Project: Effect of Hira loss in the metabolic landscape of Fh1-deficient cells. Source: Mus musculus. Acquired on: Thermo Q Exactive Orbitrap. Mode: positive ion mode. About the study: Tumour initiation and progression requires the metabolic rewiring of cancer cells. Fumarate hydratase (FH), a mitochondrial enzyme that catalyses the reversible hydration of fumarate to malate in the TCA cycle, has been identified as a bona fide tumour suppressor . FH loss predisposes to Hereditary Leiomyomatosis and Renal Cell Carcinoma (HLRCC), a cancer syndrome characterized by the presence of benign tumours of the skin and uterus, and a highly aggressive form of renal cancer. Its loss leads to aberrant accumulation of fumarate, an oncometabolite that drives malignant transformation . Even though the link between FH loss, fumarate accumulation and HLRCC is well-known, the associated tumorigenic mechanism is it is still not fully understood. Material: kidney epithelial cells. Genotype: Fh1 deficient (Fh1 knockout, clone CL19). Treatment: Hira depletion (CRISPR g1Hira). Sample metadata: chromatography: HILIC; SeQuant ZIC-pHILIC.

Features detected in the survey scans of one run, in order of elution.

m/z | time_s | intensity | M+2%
342.372 | 156 | 1.4e6 | -
158.081 | 156 | 7.5e5 | -
140.082 | 156 | 6.9e5 | -
142.086 | 156 | 6.8e5 | -
405.199 | 156 | 6.7e5 | -
168.113 | 156 | 6.4e5 | -
74.060 | 156 | 6.0e5 | -
509.184 | 156 | 4.6e5 | -
272.185 | 156 | 4.0e5 | -
438.179 | 156 | 3.1e5 | -
137.071 | 156 | 2.7e5 | -
243.134 | 156 | 2.0e5 | -
90.091 | 157 | 2.3e6 | -
150.055 | 157 | 1.4e6 | -
138.055 | 157 | 8.4e5 | -
139.050 | 157 | 6.5e5 | -
280.121 | 157 | 4.3e5 | -
185.092 | 157 | 3.5e5 | -
212.079 | 157 | 3.2e5 | -
173.092 | 157 | 2.4e5 | -
203.091 | 157 | 2.3e5 | -
245.149 | 157 | 2.2e5 | -
142.097 | 157 | 2.2e5 | -
134.060 | 158 | 2.4e6 | -
347.140 | 158 | 1.6e6 | -
196.077 | 158 | 9.2e5 | -
124.076 | 158 | 7.8e5 | -
150.112 | 158 | 6.7e5 | -
266.138 | 158 | 5.3e5 | -
261.159 | 158 | 4.7e5 | -
138.066 | 158 | 4.3e5 | -
98.984 | 158 | 4.0e5 | -
167.081 | 158 | 3.3e5 | -
266.160 | 158 | 3.0e5 | -
244.154 | 158 | 2.2e5 | -
146.165 | 159 | 1.9e6 | -
171.078 | 159 | 1.0e6 | -
188.176 | 159 | 5.9e5 | -
274.055 | 159 | 5.7e5 | -
486.280 | 159 | 3.6e5 | -
198.124 | 159 | 3.4e5 | -
402.357 | 159 | 3.1e5 | -
381.168 | 159 | 2.8e5 | -
203.103 | 159 | 2.5e5 | -
109.076 | 161 | 3.6e5 | -
289.139 | 161 | 2.9e5 | -
117.066 | 161 | 2.0e5 | -
156.077 | 162 | 2.2e5 | -
164.092 | 164 | 7.0e5 | -
316.161 | 164 | 2.3e5 | -
180.159 | 164 | 1.9e5 | -
323.174 | 165 | 4.6e5 | -
157.170 | 166 | 5.6e5 | -
113.090 | 166 | 4.4e5 | -
126.103 | 166 | 2.8e5 | -
377.145 | 166 | 2.5e5 | -
87.055 | 166 | 2.0e5 | -
305.251 | 168 | 4.2e5 | -
283.103 | 168 | 2.5e5 | -
129.138 | 168 | 2.3e5 | -
376.059 | 168 | 2.2e5 | -
120.081 | 169 | 1.9e6 | -
309.326 | 169 | 5.4e5 | -
344.034 | 169 | 4.4e5 | -
98.984 | 169 | 4.3e5 | -
128.071 | 169 | 4.1e5 | -
105.074 | 169 | 3.3e5 | -
136.087 | 169 | 3.3e5 | -
151.061 | 169 | 2.6e5 | -
122.081 | 169 | 2.1e5 | -
461.138 | 169 | 2.1e5 | -
482.405 | 169 | 1.9e5 | -
186.222 | 170 | 6.8e5 | -
656.251 | 170 | 4.9e5 | -
190.957 | 170 | 4.2e5 | -
99.055 | 170 | 3.1e5 | -
155.081 | 170 | 2.0e5 | -
270.148 | 170 | 2.0e5 | -
235.080 | 171 | 5.8e5 | -
446.167 | 171 | 3.8e5 | -
168.069 | 171 | 3.5e5 | -
275.103 | 171 | 3.4e5 | -
360.047 | 171 | 2.3e5 | -
90.091 | 172 | 2.1e6 | -
202.107 | 172 | 1.8e6 | -
453.187 | 172 | 1.5e6 | -
184.097 | 172 | 6.2e5 | -
221.115 | 172 | 4.1e5 | -
191.048 | 172 | 3.0e5 | -
265.175 | 172 | 2.8e5 | -
241.079 | 172 | 2.3e5 | -
246.145 | 172 | 2.0e5 | -
134.027 | 173 | 8.7e5 | -
324.091 | 173 | 5.2e5 | -
246.114 | 173 | 3.3e5 | -
212.112 | 173 | 3.1e5 | -
212.074 | 173 | 2.0e5 | -
150.112 | 175 | 5.9e5 | -
90.055 | 175 | 3.5e5 | -
461.210 | 175 | 2.5e5 | -
454.191 | 176 | 2.8e5 | -
216.066 | 176 | 2.4e5 | -
175.108 | 176 | 2.4e5 | -
255.144 | 177 | 3.1e5 | -
268.104 | 179 | 1.6e6 | -
479.191 | 179 | 6.1e5 | -
251.077 | 179 | 5.6e5 | -
132.065 | 179 | 4.3e5 | -
137.046 | 179 | 4.2e5 | -
178.122 | 179 | 2.6e5 | -
295.149 | 179 | 2.1e5 | -
115.123 | 179 | 2.0e5 | -
315.158 | 180 | 1.5e6 | -
281.295 | 180 | 7.2e5 | -
188.958 | 180 | 4.1e5 | -
190.050 | 180 | 2.2e5 | -
164.092 | 180 | 2.0e5 | -
112.050 | 182 | 3.6e5 | -
258.108 | 182 | 3.5e5 | -
182.056 | 182 | 2.7e5 | -
205.118 | 184 | 2.2e5 | -
409.174 | 185 | 8.6e5 | -
242.158 | 185 | 2.0e5 | -
88.076 | 186 | 2.0e6 | -
146.081 | 186 | 9.9e5 | -
141.113 | 186 | 4.2e5 | -
126.066 | 186 | 3.7e5 | -
89.071 | 186 | 2.9e5 | -
171.076 | 187 | 1.1e6 | -
212.109 | 187 | 5.6e5 | -
177.055 | 187 | 2.8e5 | -
192.086 | 187 | 2.1e5 | -
136.062 | 189 | 2.2e6 | -
215.139 | 190 | 7.3e5 | -
98.984 | 190 | 4.5e5 | -
246.145 | 190 | 2.3e5 | -
114.055 | 192 | 2.5e5 | -
230.248 | 193 | 1.7e6 | -
241.154 | 193 | 1.5e6 | -
114.062 | 193 | 5.9e5 | -
144.102 | 193 | 2.8e5 | -
132.065 | 194 | 5.1e5 | -
346.031 | 194 | 4.4e5 | -
115.086 | 194 | 2.5e5 | -
234.133 | 194 | 2.0e5 | -
111.117 | 196 | 5.1e5 | -
496.276 | 196 | 4.6e5 | -
307.143 | 196 | 4.3e5 | -
155.093 | 196 | 2.7e5 | -
115.063 | 197 | 1.8e6 | -
440.066 | 197 | 2.5e5 | -
200.173 | 197 | 2.4e5 | -
284.171 | 197 | 2.2e5 | -
86.071 | 197 | 2.0e5 | -
206.140 | 197 | 2.0e5 | -
158.118 | 198 | 6.0e5 | -
229.154 | 198 | 4.9e5 | -
136.048 | 198 | 3.2e5 | -
146.117 | 198 | 2.1e5 | -
86.096 | 199 | 7.3e5 | -
121.084 | 200 | 1.8e6 | -
166.072 | 200 | 6.0e5 | -
300.289 | 201 | 2.8e5 | -
137.046 | 201 | 2.3e5 | -
231.133 | 203 | 3.8e5 | -
141.066 | 204 | 1.9e6 | -
103.054 | 204 | 1.4e6 | -
149.060 | 204 | 1.3e6 | -
248.149 | 204 | 2.4e5 | -
787.602 | 204 | 2.0e5 | -
131.049 | 205 | 1.6e6 | -
212.081 | 205 | 7.8e5 | -
332.999 | 205 | 4.9e5 | -
135.101 | 205 | 3.0e5 | -
410.182 | 205 | 2.7e5 | -
189.073 | 205 | 2.7e5 | -
210.050 | 205 | 2.5e5 | -
237.086 | 205 | 2.5e5 | -
249.185 | 205 | 2.1e5 | -
122.081 | 205 | 2.0e5 | -
212.061 | 205 | 2.0e5 | -
166.078 | 206 | 2.3e6 | -
166.075 | 206 | 9.1e5 | -
438.178 | 206 | 4.8e5 | -
294.154 | 206 | 3.9e5 | -
265.139 | 206 | 3.4e5 | -
553.274 | 206 | 3.2e5 | -
393.202 | 206 | 2.9e5 | -
91.053 | 206 | 2.9e5 | -
226.082 | 206 | 2.4e5 | -
421.233 | 206 | 2.3e5 | -
343.189 | 206 | 2.2e5 | -
420.168 | 206 | 2.1e5 | -
466.209 | 206 | 2.0e5 | -
144.081 | 207 | 2.2e6 | -
212.084 | 207 | 1.8e6 | -
492.086 | 207 | 7.8e5 | 100
505.221 | 207 | 6.3e5 | -
422.184 | 207 | 5.8e5 | -
212.112 | 207 | 4.8e5 | -
761.585 | 207 | 4.6e5 | -
77.038 | 207 | 4.3e5 | -
215.102 | 207 | 4.1e5 | -
405.221 | 207 | 3.0e5 | -
174.992 | 207 | 2.9e5 | -
352.142 | 207 | 2.9e5 | -
212.075 | 207 | 2.5e5 | -
107.049 | 208 | 8.8e5 | -
148.076 | 208 | 4.0e5 | -
331.164 | 208 | 3.5e5 | -
119.073 | 208 | 3.5e5 | -
232.128 | 208 | 3.1e5 | -
556.363 | 208 | 2.4e5 | -
131.049 | 210 | 2.0e6 | -
167.083 | 210 | 1.6e6 | -
732.552 | 210 | 8.1e5 | -
506.205 | 210 | 6.1e5 | -
121.078 | 210 | 5.5e5 | -
193.095 | 210 | 5.2e5 | -
212.078 | 210 | 4.4e5 | -
436.197 | 210 | 4.0e5 | -
730.535 | 210 | 2.6e5 | -
686.200 | 210 | 2.6e5 | -
332.170 | 210 | 2.3e5 | -
121.065 | 210 | 2.2e5 | -
212.087 | 211 | 1.5e6 | -
250.051 | 211 | 1.3e6 | -
380.173 | 211 | 8.5e5 | -
549.299 | 211 | 8.1e5 | -
404.217 | 211 | 7.6e5 | -
203.103 | 211 | 6.7e5 | -
394.189 | 211 | 5.4e5 | -
446.218 | 211 | 4.6e5 | -
270.148 | 211 | 4.4e5 | -
339.621 | 211 | 4.3e5 | -
227.139 | 211 | 4.2e5 | -
478.254 | 211 | 4.1e5 | -
252.125 | 211 | 3.7e5 | -
421.200 | 211 | 3.3e5 | -
224.128 | 211 | 2.4e5 | -
578.273 | 211 | 2.3e5 | -
355.157 | 211 | 2.3e5 | -
120.088 | 211 | 1.9e5 | -
298.166 | 212 | 5.7e5 | -
98.983 | 212 | 3.3e5 | -
166.073 | 212 | 2.9e5 | -
145.097 | 212 | 1.9e5 | -
281.140 | 213 | 1.1e6 | -
356.154 | 213 | 9.4e5 | -
275.103 | 213 | 3.4e5 | -
211.144 | 213 | 2.0e5 | -
137.081 | 214 | 4.1e5 | -
101.060 | 214 | 3.6e5 | -
280.144 | 214 | 2.8e5 | -
265.165 | 214 | 2.3e5 | -
326.197 | 214 | 2.2e5 | -
461.138 | 214 | 2.2e5 | -
94.065 | 214 | 2.0e5 | -
425.178 | 215 | 3.6e5 | -
236.073 | 215 | 3.3e5 | -
447.159 | 215 | 2.5e5 | -
314.179 | 215 | 2.0e5 | -
424.185 | 216 | 6.8e5 | -
158.081 | 216 | 4.3e5 | -
139.050 | 216 | 4.2e5 | -
174.992 | 216 | 2.1e5 | -
242.158 | 216 | 1.9e5 | -
285.180 | 218 | 3.4e5 | -
330.059 | 218 | 2.0e5 | -
191.128 | 219 | 2.1e5 | -
79.021 | 221 | 2.3e6 | -
315.158 | 221 | 1.2e6 | -
202.217 | 221 | 9.9e5 | -
374.062 | 221 | 4.2e5 | -
414.259 | 221 | 3.9e5 | -
262.165 | 222 | 1.3e6 | -
169.097 | 222 | 2.9e5 | -
183.101 | 222 | 2.4e5 | -
159.028 | 222 | 2.0e5 | -
137.046 | 223 | 2.1e6 | -
268.140 | 223 | 2.6e5 | -
228.195 | 223 | 2.5e5 | -
398.195 | 223 | 2.2e5 | -
126.103 | 223 | 2.1e5 | -
344.227 | 225 | 2.7e5 | -
205.108 | 225 | 2.3e5 | -
299.160 | 225 | 2.2e5 | -
156.077 | 225 | 2.0e5 | -
190.050 | 225 | 2.0e5 | -
148.097 | 226 | 1.3e6 | -
144.102 | 226 | 6.2e5 | -
212.081 | 226 | 5.8e5 | -
486.280 | 226 | 2.9e5 | -
271.165 | 226 | 2.3e5 | -
245.149 | 226 | 2.1e5 | -
228.098 | 227 | 1.0e6 | -
429.278 | 228 | 2.0e5 | -
88.076 | 229 | 1.6e6 | -
102.091 | 229 | 3.5e5 | -
112.050 | 230 | 1.3e6 | -
76.076 | 230 | 5.6e5 | -
161.092 | 230 | 5.3e5 | -
439.184 | 230 | 3.5e5 | -
366.210 | 230 | 2.4e5 | -
300.201 | 230 | 2.1e5 | -
150.058 | 232 | 4.4e5 | -
438.178 | 233 | 5.2e5 | -
193.095 | 233 | 3.6e5 | -
184.073 | 233 | 2.7e5 | -
264.159 | 233 | 2.0e5 | -
132.096 | 234 | 1.7e6 | -
129.102 | 234 | 1.1e6 | -
132.094 | 234 | 6.5e5 | -
146.081 | 234 | 2.8e5 | -
522.378 | 234 | 2.8e5 | -
371.236 | 235 | 3.4e5 | -
786.598 | 235 | 2.7e5 | -
551.296 | 235 | 2.3e5 | -
133.099 | 236 | 1.3e6 | -
516.317 | 237 | 2.6e5 | -
87.093 | 237 | 2.2e5 | -
424.362 | 237 | 2.2e5 | -
210.170 | 237 | 2.2e5 | -
358.185 | 237 | 2.1e5 | -
506.223 | 237 | 2.1e5 | -
79.021 | 239 | 2.4e6 | -
444.270 | 240 | 5.1e5 | -
444.222 | 240 | 2.4e5 | -
475.243 | 240 | 2.3e5 | -
241.079 | 241 | 2.0e6 | -
370.233 | 241 | 1.4e6 | -
350.191 | 241 | 7.2e5 | -
131.053 | 241 | 4.3e5 | -
421.200 | 241 | 3.4e5 | -
519.290 | 241 | 2.9e5 | -
321.201 | 241 | 2.0e5 | -
319.139 | 241 | 2.0e5 | -
118.081 | 242 | 9.4e5 | -
202.071 | 242 | 3.3e5 | -
168.113 | 242 | 3.1e5 | -
158.117 | 242 | 3.0e5 | -
461.138 | 242 | 2.9e5 | -
758.220 | 242 | 2.8e5 | -
535.301 | 242 | 2.7e5 | -
205.120 | 242 | 2.1e5 | -
204.115 | 243 | 4.4e5 | -
452.167 | 243 | 3.1e5 | -
462.096 | 243 | 3.0e5 | -
188.111 | 243 | 2.8e5 | -
461.264 | 243 | 2.0e5 | -
209.092 | 244 | 7.7e5 | -
206.127 | 244 | 6.3e5 | -
212.111 | 244 | 3.1e5 | -
184.060 | 244 | 3.0e5 | -
385.196 | 244 | 2.4e5 | -
210.113 | 244 | 2.4e5 | -
248.169 | 244 | 2.2e5 | -
171.076 | 245 | 1.2e6 | -
384.221 | 245 | 5.2e5 | -
158.154 | 245 | 4.4e5 | -
84.044 | 245 | 4.3e5 | -
414.259 | 245 | 4.0e5 | -
402.212 | 245 | 3.3e5 | -
106.086 | 245 | 3.0e5 | -
198.185 | 245 | 2.5e5 | -
200.173 | 245 | 2.3e5 | -
217.118 | 247 | 7.9e5 | -
74.060 | 247 | 5.7e5 | -
308.196 | 247 | 2.7e5 | -
120.102 | 247 | 2.1e5 | -
332.170 | 247 | 2.0e5 | -
429.278 | 247 | 2.0e5 | -
405.199 | 248 | 4.6e5 | -
156.138 | 248 | 3.4e5 | -
191.103 | 248 | 3.3e5 | -
407.205 | 248 | 2.2e5 | -
118.081 | 249 | 2.4e6 | -
372.065 | 249 | 2.6e5 | -
149.117 | 249 | 2.5e5 | -
486.280 | 249 | 2.2e5 | -
88.076 | 250 | 1.5e6 | -
216.098 | 250 | 1.1e6 | -
105.074 | 250 | 3.5e5 | -
374.062 | 250 | 2.6e5 | -
165.102 | 250 | 2.0e5 | -
338.160 | 251 | 4.6e5 | -
115.075 | 251 | 3.1e5 | -
199.180 | 251 | 2.9e5 | -
149.071 | 251 | 2.5e5 | -
190.050 | 251 | 2.5e5 | -
141.066 | 252 | 6.2e5 | -
168.069 | 252 | 3.8e5 | -
163.053 | 252 | 3.3e5 | -
180.160 | 252 | 2.4e5 | -
110.060 | 252 | 2.0e5 | -
118.093 | 254 | 1.3e6 | -
130.086 | 254 | 1.1e6 | -
102.128 | 254 | 9.4e5 | -
344.193 | 255 | 5.1e5 | -
288.191 | 255 | 4.9e5 | -
